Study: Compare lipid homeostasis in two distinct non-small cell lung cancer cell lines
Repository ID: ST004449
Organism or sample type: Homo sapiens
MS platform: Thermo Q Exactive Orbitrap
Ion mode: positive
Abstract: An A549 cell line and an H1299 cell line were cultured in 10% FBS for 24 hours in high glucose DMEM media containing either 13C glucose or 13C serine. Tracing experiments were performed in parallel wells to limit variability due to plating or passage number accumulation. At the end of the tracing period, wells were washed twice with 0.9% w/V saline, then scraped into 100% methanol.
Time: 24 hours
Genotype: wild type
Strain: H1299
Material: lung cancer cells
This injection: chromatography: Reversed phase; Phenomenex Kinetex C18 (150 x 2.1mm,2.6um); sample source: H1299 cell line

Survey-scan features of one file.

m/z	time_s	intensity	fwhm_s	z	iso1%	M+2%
865.828	991	3.5e6	28	1	56	68
879.875	991	4.1e6	28	-	-	-
632.634	994	4.9e6	6	1	49	-
650.645	995	5.3e6	6	1	48	52
863.821	996	3.4e6	27	-	-	-
848.771	1000	1.3e7	25	1	65	24
785.740	1000	3.1e7	12	1	53	16
830.664	1002	3.5e6	7	1	53	43
906.850	1044	7.3e6	47	-	-	-
907.853	1047	4.5e6	47	-	-	-
874.787	1052	5.1e6	57	1	64	26
841.802	1073	2.4e7	17	1	57	18
1092.889	1093	5.5e6	279	1	98	59
898.772	1118	4.9e6	13	1	89	-
950.925	1128	6.1e6	49	1	42	11
932.865	1129	7.4e6	55	1	68	-
867.818	1160	1.7e7	19	1	60	18
898.772	1169	5.0e6	14	1	88	-
882.735	1180	5.5e6	9	1	65	20
824.772	1180	3.2e6	12	-	-	-
